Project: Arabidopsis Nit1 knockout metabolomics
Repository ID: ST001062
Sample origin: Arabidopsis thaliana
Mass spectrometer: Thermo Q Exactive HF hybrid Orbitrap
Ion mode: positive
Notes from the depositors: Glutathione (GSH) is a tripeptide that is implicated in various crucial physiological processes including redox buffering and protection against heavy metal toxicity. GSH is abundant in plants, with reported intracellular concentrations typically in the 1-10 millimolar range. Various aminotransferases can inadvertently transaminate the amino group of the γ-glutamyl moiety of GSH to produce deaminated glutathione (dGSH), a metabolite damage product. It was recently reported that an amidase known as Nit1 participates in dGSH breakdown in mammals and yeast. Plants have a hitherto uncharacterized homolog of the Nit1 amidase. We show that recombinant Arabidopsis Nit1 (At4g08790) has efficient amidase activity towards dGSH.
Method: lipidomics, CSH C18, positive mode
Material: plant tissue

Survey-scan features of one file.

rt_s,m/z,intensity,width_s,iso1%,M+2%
548,395.368,2.2e6,4,38,-
548,189.164,2.2e6,3,-,-
548,811.744,2.1e6,2,73,-
548,449.415,1.8e6,2,35,-
548,163.148,1.6e6,2,-,-
548,741.618,1.6e6,2,63,-
548,205.195,1.5e6,3,-,-
548,599.556,1.4e6,3,54,-
548,667.618,1.4e6,2,44,-
548,156.113,1.3e6,143,-,-
548,763.677,1.3e6,4,56,-
548,177.164,1.3e6,2,-,-
548,245.227,1.2e6,3,12,-
548,613.572,1.1e6,3,47,-
548,439.394,1.1e6,3,-,-
548,188.055,1.1e6,10,-,-
548,285.258,1.1e6,3,-,-
548,135.117,9.5e5,3,-,-
548,353.321,8.8e5,3,-,-
548,475.431,8.7e5,2,22,-
548,790.806,8.6e5,2,32,-
548,196.174,8.4e5,5,-,-
548,489.446,8.4e5,2,-,-
548,313.289,7.9e5,3,-,-
548,339.305,7.6e5,3,36,-
548,407.368,7.4e5,2,-,-
548,559.524,6.8e5,2,-,-
548,758.568,6.7e5,4,-,-
548,780.705,6.5e5,1,41,-
548,260.246,6.0e5,3,-,-
548,786.655,5.7e5,4,-,-
548,219.211,5.6e5,4,-,-
548,440.397,5.6e5,2,-,-
548,197.419,5.4e5,2,-,-
548,133.101,5.2e5,2,-,-
549,805.663,3.0e6,3,71,23
549,421.383,1.6e6,3,38,-
549,847.648,1.3e6,4,50,42
549,463.430,1.2e6,3,-,-
549,1015.780,1.2e6,2,69,-
549,531.493,1.1e6,4,48,-
549,1010.823,8.3e5,2,83,-
549,543.493,8.0e5,2,-,-
549,666.619,7.7e5,2,-,-
549,778.738,6.9e5,2,-,-
549,611.556,6.6e5,3,-,-
549,423.399,6.0e5,3,-,-
549,747.608,5.9e5,4,-,-
549,194.121,5.9e5,2,-,-
549,785.133,5.6e5,4,-,-
549,491.462,4.9e5,2,-,-
549,995.333,1.1e6,3,88,70
550,994.331,1.0e6,4,-,-
551,550.593,6.7e5,4,-,-
552,279.153,7.7e5,5,-,-
552,864.633,1.2e6,4,66,28
552,209.081,1.1e6,3,-,-
552,842.724,6.5e5,3,56,-
552,706.651,5.7e5,3,51,-
553,413.267,1.9e6,4,30,-
553,191.071,9.9e5,5,-,-
553,324.217,7.7e5,5,-,-
553,214.106,6.7e5,3,-,-
553,214.080,1.5e6,8,-,-
554,216.923,7.2e5,6,-,-
554,787.674,6.6e5,4,57,-
555,654.620,2.0e6,5,40,9
555,125.699,4.7e6,4,-,-
555,782.719,4.2e6,4,58,-
555,125.480,2.6e6,4,31,-
555,125.810,2.6e6,4,-,-
555,125.591,2.6e6,4,11,-
555,282.574,2.2e6,4,37,-
555,282.324,2.2e6,4,-,-
555,282.074,2.0e6,4,-,-
555,1179.328,1.7e6,4,88,86
555,1155.327,1.7e6,4,115,91
555,282.824,1.5e6,4,26,-
555,1129.171,1.3e6,3,108,71
555,282.584,1.2e6,4,-,-
555,282.334,1.2e6,4,-,-
555,282.084,1.1e6,4,-,-
555,1114.292,9.6e5,3,79,50
555,282.833,8.0e5,4,-,-
555,1113.293,6.5e5,4,-,-
556,226.952,7.9e5,7,-,-
556,1198.395,7.6e5,4,74,-
556,125.366,4.0e6,4,-,-
557,787.581,2.4e6,5,59,21
557,829.566,8.1e5,5,81,58
557,191.659,4.6e6,4,16,-
557,191.665,3.2e6,4,13,-
557,191.910,2.8e6,4,-,-
557,767.719,1.8e6,3,-,-
557,191.915,1.8e6,4,-,-
557,151.076,1.6e6,4,-,-
557,599.483,7.3e5,4,25,-
557,421.311,7.2e5,2,-,-
557,463.357,6.9e5,2,-,-
557,741.370,6.9e5,4,-,-
